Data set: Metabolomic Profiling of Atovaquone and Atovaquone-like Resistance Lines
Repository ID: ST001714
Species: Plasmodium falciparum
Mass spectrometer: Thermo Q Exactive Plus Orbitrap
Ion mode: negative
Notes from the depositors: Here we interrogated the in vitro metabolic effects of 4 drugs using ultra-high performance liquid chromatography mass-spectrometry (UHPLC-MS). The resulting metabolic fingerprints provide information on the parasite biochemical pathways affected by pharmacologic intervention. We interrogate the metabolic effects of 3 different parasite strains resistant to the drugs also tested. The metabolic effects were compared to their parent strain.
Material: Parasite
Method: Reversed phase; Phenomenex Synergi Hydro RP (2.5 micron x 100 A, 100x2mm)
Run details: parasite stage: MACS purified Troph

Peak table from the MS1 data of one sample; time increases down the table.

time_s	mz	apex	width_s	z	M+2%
198	347.018	1.4e5	9	-	-
198	734.258	1.2e5	10	1	-
199	229.118	9.1e4	9	-	-
200	146.014	4.0e5	7	-	-
200	254.116	3.0e5	8	1	-
200	185.093	2.9e5	10	-	-
200	146.024	2.6e5	4	-	-
200	399.121	1.8e5	14	1	-
200	146.011	1.5e5	7	-	-
200	146.082	1.5e5	7	-	-
200	231.089	1.4e5	10	-	-
200	561.136	1.3e5	13	-	-
200	146.033	6.2e5	3	-	-
200	133.014	1.5e5	18	-	-
200	184.971	1.3e5	15	-	-
201	146.298	1.5e5	10	-	-
201	230.080	3.2e5	12	1	-
201	146.068	3.2e5	6	-	-
201	481.155	2.5e5	9	1	-
201	274.104	1.6e5	10	-	-
201	459.173	1.3e5	8	1	-
202	115.921	4.6e5	3	-	-
202	246.971	3.8e5	13	-	-
202	146.077	3.2e5	6	-	-
202	100.934	2.9e5	4	-	-
202	146.083	1.7e5	3	-	-
202	243.976	1.7e5	16	-	-
202	146.072	1.7e5	5	-	-
202	129.019	1.6e5	12	-	-
202	347.018	1.6e5	12	-	-
202	390.116	1.2e5	7	-	-
202	376.136	1.0e5	12	-	-
203	146.016	1.8e5	4	-	-
203	429.047	1.5e5	12	-	-
204	146.028	5.3e5	2	-	-
204	329.008	3.5e5	13	1	-
204	146.078	1.5e5	3	-	-
204	314.136	1.2e5	9	-	-
205	146.064	6.3e5	2	1	-
205	567.153	1.1e5	15	1	-
205	146.028	5.5e5	4	-	-
205	244.023	5.4e5	23	-	-
205	100.934	3.5e5	3	-	-
205	118.927	3.0e5	14	-	-
205	129.039	2.8e5	4	-	-
205	384.141	1.5e5	6	1	-
205	161.936	9.7e4	11	-	-
206	349.019	1.3e5	21	-	-
207	168.028	3.9e5	3	-	-
207	484.116	2.0e5	9	1	-
207	216.962	9.3e4	8	-	-
208	237.088	4.3e5	7	1	-
208	258.978	1.1e5	13	-	-
208	203.067	9.6e4	10	-	-
208	337.063	4.8e5	12	-	-
211	201.025	6.3e5	2	-	-
211	353.028	1.4e5	10	1	-
211	217.083	1.4e5	11	-	-
211	266.005	1.9e5	14	-	-
212	168.028	6.7e5	13	1	-
212	244.014	4.7e5	13	1	-
212	285.964	3.7e5	13	1	4
212	189.009	2.1e5	7	-	-
212	199.038	1.5e5	6	-	-
212	191.006	1.4e5	8	-	-
212	204.004	1.3e5	15	-	-
213	250.031	3.3e5	18	1	-
214	326.017	1.2e5	18	1	-
218	201.025	4.4e5	2	1	12
219	482.098	1.4e5	7	1	-
219	404.155	4.3e5	7	1	-
219	289.115	1.8e5	12	1	-
220	130.087	3.4e5	218	-	-
225	269.112	9.5e4	8	1	-
226	156.991	2.0e5	37	-	-
226	373.209	1.7e5	9	1	-
226	140.012	1.5e5	42	-	-
228	216.854	2.2e5	47	-	-
228	296.136	1.9e5	7	1	-
228	202.987	1.3e5	30	-	-
229	236.971	2.2e5	38	-	-
233	142.020	4.1e5	39	-	-
234	276.084	2.2e5	12	-	-
238	299.006	3.8e5	32	-	-
239	219.077	2.4e5	7	-	-
239	305.023	1.0e5	27	-	-
241	234.976	5.9e5	38	-	-
241	223.020	5.0e5	33	-	-
241	232.975	4.4e5	39	-	-
241	263.994	3.8e5	39	1	-
241	198.932	2.4e5	30	-	-
241	169.048	2.0e5	36	-	-
241	178.973	1.6e5	33	-	-
241	274.918	1.3e5	30	-	-
241	250.093	1.2e5	13	1	-
241	127.001	2.2e5	33	-	-
241	203.973	1.4e5	39	-	-
243	341.147	5.8e5	8	1	-
246	236.015	3.1e5	8	1	-
246	301.065	9.6e4	9	-	-
248	132.015	1.1e5	4	-	-
248	189.989	9.2e4	8	-	-
248	229.998	4.7e5	25	1	-
248	254.116	1.5e5	10	1	-
248	219.044	1.5e5	10	-	-
248	324.997	1.2e5	22	-	-
248	312.001	1.2e5	9	-	-
248	247.971	9.5e4	25	-	-
248	245.971	9.3e4	24	-	-
251	132.015	1.5e5	4	-	-
251	431.178	1.4e5	8	1	-
252	132.046	2.1e5	4	-	-
252	132.016	1.9e5	4	-	-
252	132.003	1.0e5	5	-	-
252	92.047	9.4e4	7	-	-
252	271.948	6.1e5	21	-	-
252	230.007	2.6e5	8	-	-
252	132.045	2.3e5	5	-	-
252	132.015	1.9e5	5	-	-
252	236.966	1.4e5	14	-	-
252	303.024	1.3e5	15	1	-
252	119.017	1.2e5	14	-	-
252	320.987	1.0e5	16	1	-
253	447.079	1.2e5	13	-	-
253	116.007	1.1e5	7	-	-
253	458.034	1.1e5	15	-	-
254	232.955	1.4e5	7	1	-
254	132.057	9.3e4	12	-	-
254	125.965	1.4e5	8	-	-
255	436.052	4.3e5	11	1	3
255	472.998	1.3e5	12	1	-
255	451.017	1.3e5	11	1	-
255	441.062	1.2e5	11	-	-
256	265.068	7.1e5	11	1	2
256	442.069	3.8e5	12	1	4
256	133.027	2.1e5	16	-	-
256	136.037	1.9e5	14	-	-
256	322.990	1.0e5	15	-	-
257	143.976	6.9e5	14	1	-
257	317.979	5.7e5	15	1	-
257	125.965	1.5e5	7	-	-
257	270.078	1.3e5	11	-	-
258	201.025	5.2e5	2	-	-
259	132.015	2.3e5	6	-	-
260	363.036	1.3e5	18	-	-
261	309.032	2.7e5	20	-	-
261	251.989	1.5e5	24	-	-
261	304.984	1.5e5	23	1	-
261	303.015	1.2e5	17	1	-
261	161.935	9.7e4	20	-	-
261	160.935	7.1e5	25	-	-
261	132.046	9.8e4	5	-	-
264	322.089	2.3e5	12	1	-
265	236.015	2.6e5	17	1	-
265	312.001	1.1e5	17	-	-
266	201.025	3.5e5	2	1	-
266	344.071	2.4e5	12	-	-
266	343.037	1.1e5	3	-	-
269	393.109	2.7e5	14	-	-
270	288.977	2.6e5	14	1	-
271	211.034	6.2e5	12	1	-
271	310.959	9.3e4	11	-	-
271	287.020	1.2e5	11	-	-
271	293.037	1.0e5	10	-	-
273	231.098	1.6e5	10	-	-
273	162.042	1.0e5	8	-	-
279	140.012	1.2e5	104	-	-
280	228.063	2.6e5	15	-	-
281	268.055	1.8e5	15	1	-
281	345.997	1.2e5	81	-	-
286	142.020	4.5e5	136	-	-
286	366.215	9.2e4	9	1	-
290	96.970	6.8e5	43	-	-
291	169.048	2.2e5	90	1	-
295	185.057	3.1e5	14	1	-
298	225.049	1.8e5	13	-	-
298	180.088	5.6e5	198	-	-
300	360.116	2.2e5	15	-	-
301	384.098	2.0e5	10	1	-
301	219.062	9.9e4	13	-	-
313	128.035	1.7e5	31	-	-
314	255.060	3.3e5	14	1	-
316	181.010	2.2e5	105	-	-
316	333.003	1.1e5	12	-	-
317	569.103	2.5e5	17	-	-
317	487.100	1.9e5	16	-	-
317	605.036	1.2e5	15	1	-
317	198.041	1.1e5	8	-	-
319	260.089	4.2e5	16	-	-
326	247.983	9.4e4	135	-	-
327	223.020	6.2e5	85	-	-
327	299.006	5.7e5	80	-	-
327	198.932	2.9e5	83	-	-
327	274.918	1.9e5	80	-	-
327	305.023	1.6e5	75	-	-
327	250.981	1.0e5	136	-	-
328	381.009	1.1e5	70	-	-
330	316.979	1.2e5	78	-	-
330	256.846	9.3e4	78	-	-
331	312.081	1.4e5	14	-	-
333	127.001	2.8e5	85	-	-
336	251.071	1.5e5	12	1	-
336	178.973	2.0e5	85	-	-
340	505.161	3.2e5	16	-	-
340	203.973	2.1e5	89	-	-
341	263.994	5.2e5	136	-	-
341	148.061	2.7e5	225	-	-
341	218.006	2.5e5	133	-	-
341	288.182	1.3e5	150	-	-
341	234.135	1.1e5	139	-	-
344	294.071	1.2e5	13	-	-
347	183.005	1.3e5	136	-	-
348	549.038	1.2e5	15	1	-
350	438.236	1.2e5	35	-	-
350	280.020	1.2e5	8	-	-
351	218.140	6.5e5	254	-	-
351	207.967	5.0e5	140	-	-
351	157.123	4.9e5	225	-	-
351	156.103	3.3e5	325	-	-
351	118.927	3.2e5	153	1	-
351	141.092	3.0e5	221	-	-
351	143.108	2.4e5	220	-	-
351	323.015	2.3e5	8	1	-
351	171.139	2.2e5	194	-	-
351	447.057	1.6e5	18	-	-
351	192.088	1.6e5	218	-	-
351	543.021	1.4e5	16	1	-
351	114.056	1.3e5	210	-	-
351	295.141	1.2e5	9	1	-
351	140.995	1.0e5	132	-	-
351	141.056	1.0e5	207	-	-
351	234.098	9.6e4	151	-	-
351	544.978	2.7e5	20	1	-
351	340.937	1.1e5	9	-	-
351	563.023	9.3e4	20	1	-
352	129.092	2.0e5	209	1	-
352	222.098	1.3e5	158	-	-
355	232.059	1.1e5	11	-	-
355	164.050	9.9e4	3	-	-
355	164.092	9.1e4	4	-	-
356	328.078	1.9e5	12	-	-
356	397.047	1.0e5	9	-	-
356	632.114	1.6e5	9	1	-
356	426.084	1.2e5	12	-	-
357	256.119	1.7e5	8	1	-
357	262.048	1.7e5	9	-	-
357	165.069	1.2e5	10	1	-
357	654.096	9.5e4	9	-	-
358	147.045	5.6e5	9	1	-
358	329.151	4.6e5	7	1	-
358	201.957	3.2e5	193	-	-
358	337.026	1.3e5	9	-	-
358	427.119	1.1e5	8	1	-
358	284.030	1.0e5	8	-	-
358	322.061	4.9e5	10	1	-
358	303.989	3.0e5	9	-	-
358	222.030	1.9e5	10	1	30
361	272.054	4.9e5	9	1	-
361	274.104	4.5e5	12	1	-
361	294.976	2.9e5	12	1	-
361	115.076	1.9e5	252	-	-
361	382.112	1.9e5	8	1	-
361	135.045	1.7e5	161	-	-
361	307.984	1.4e5	14	-	-
361	165.040	2.1e5	14	-	-
361	116.921	1.1e5	16	-	-
363	277.054	3.4e5	15	-	-
364	118.927	2.9e5	2	-	-
364	119.035	1.9e5	26	-	-
366	167.997	1.2e5	14	-	-
367	157.012	1.3e5	11	-	-
367	487.252	1.1e5	9	1	-
367	105.019	2.0e5	3	-	-
370	105.019	2.9e5	8	-	-
372	176.056	1.1e5	9	-	-
372	336.087	1.1e5	8	-	-
373	149.045	1.7e5	31	-	-
374	269.075	1.9e5	7	1	-
374	116.921	1.0e5	6	-	-
377	349.077	4.1e5	6	1	-
377	313.102	9.4e4	11	-	-
383	156.945	1.3e5	147	-	-
386	202.987	2.0e5	33	1	-
386	305.023	1.0e5	29	-	-
387	299.006	4.3e5	33	-	-
387	236.971	3.1e5	134	-	-
389	122.033	1.2e5	146	-	-
392	119.035	2.1e5	8	1	-
392	116.972	1.0e5	38	-	-
393	176.093	1.0e5	143	-	-
394	282.084	4.2e5	5	1	-
394	241.012	1.5e5	8	-	-
394	221.983	1.2e5	35	-	-
395	291.989	6.1e5	136	1	11
395	174.113	1.1e5	52	-	-
396	251.974	1.3e5	30	-	-
396	101.024	1.0e5	96	-	-
396	269.075	2.5e5	9	1	-
398	158.119	3.7e5	36	1	-
398	260.976	2.2e5	7	-	-
398	164.957	1.2e5	8	-	-
398	236.887	1.6e5	7	-	-
398	154.928	1.4e5	6	-	-
398	367.052	1.3e5	7	-	-
398	347.019	9.3e4	11	-	-
399	210.910	1.6e5	11	-	-
399	298.931	1.5e5	7	-	-
399	316.854	1.3e5	7	-	-
400	159.939	6.9e5	75	-	-
400	336.887	1.7e5	7	-	-
400	245.114	9.8e4	10	-	-
401	96.959	1.1e5	4	-	-
401	194.900	1.5e5	4	-	-
401	434.864	1.3e5	7	-	-
402	241.928	1.3e5	13	-	-
402	194.906	1.2e5	8	-	-
402	292.915	3.7e5	5	-	-
402	198.918	2.4e5	15	-	-
402	191.073	1.9e5	12	-	-
403	269.923	5.0e5	13	1	-
403	162.931	2.9e5	5	-	-
403	330.870	2.1e5	18	-	-
403	212.910	1.9e5	11	-	-
403	532.841	1.3e5	8	-	-
403	96.957	1.0e5	2	-	-
403	258.864	9.9e4	7	-	-
404	428.847	1.6e5	13	-	-
404	96.952	9.7e4	4	-	-
404	296.820	2.1e5	8	1	-
404	214.906	1.2e5	14	-	-
405	190.965	4.6e5	15	-	-
405	194.901	3.0e5	4	-	-
405	116.921	2.0e5	20	-	-
405	526.824	1.7e5	17	-	-
405	307.879	1.6e5	15	-	-
405	200.859	1.4e5	13	-	-
405	96.952	1.4e5	6	-	-
405	135.030	1.3e5	4	-	-
406	96.959	3.9e5	2	-	-
406	161.936	2.1e5	23	-	-
406	194.918	1.9e5	4	-	-
406	247.858	1.2e5	14	-	-
406	510.859	7.1e5	45	-	-
406	216.961	4.3e5	8	1	-
406	608.836	4.0e5	39	-	-
406	162.931	2.9e5	9	-	-
406	178.940	2.5e5	5	-	-
407	96.960	4.7e5	2	-	-
407	96.975	3.2e5	5	-	-
407	194.901	3.0e5	2	-	-
407	230.869	2.5e5	16	-	-
407	217.854	1.9e5	18	-	-
407	443.812	1.2e5	20	-	-
408	96.959	3.8e5	2	-	-
408	96.976	3.0e5	5	-	-
408	116.921	2.0e5	4	-	-
409	96.979	5.1e5	5	-	-
409	96.953	1.5e5	2	-	-
409	392.849	1.1e5	22	-	-
409	214.859	1.0e5	14	-	-
409	294.871	4.1e5	32	1	-
409	96.961	4.0e5	6	-	-
410	194.912	1.1e5	6	-	-
410	99.926	1.0e5	6	-	-
411	96.960	6.3e5	3	-	-
411	383.114	6.1e5	5	1	-
411	194.918	3.4e5	3	-	-
411	96.980	3.1e5	4	-	-
411	96.981	2.4e5	4	-	-
411	96.957	2.2e5	4	-	-
411	677.045	1.6e5	5	1	-
411	775.022	1.5e5	5	-	-
411	194.980	1.3e5	4	-	-
411	292.871	1.2e5	3	-	-
411	194.910	1.0e5	5	-	-
411	178.940	4.3e5	4	-	-
411	579.068	3.2e5	5	1	-
412	88.048	3.8e5	60	-	-
412	116.921	1.9e5	5	-	-
412	96.950	1.3e5	5	-	-
412	96.943	1.0e5	7	-	-
412	96.979	6.4e5	3	-	-
412	194.901	3.6e5	17	-	-
412	96.951	2.1e5	7	-	-
412	96.986	1.8e5	5	-	-
413	194.974	4.2e5	6	-	-
413	96.962	3.2e5	10	-	-
413	96.960	2.8e5	3	-	-
413	96.952	2.6e5	6	-	-
413	292.974	1.6e5	5	-	-
413	176.959	1.0e5	5	-	-
413	96.987	2.3e5	4	-	-
413	96.986	2.1e5	6	-	-
414	96.957	2.8e5	3	-	-
414	96.834	2.2e5	5	-	-
414	96.989	2.0e5	2	-	-
414	118.933	1.4e5	45	-	-
414	736.978	1.3e5	17	-	-
414	722.778	1.1e5	14	-	-
414	194.559	1.1e5	5	3	-
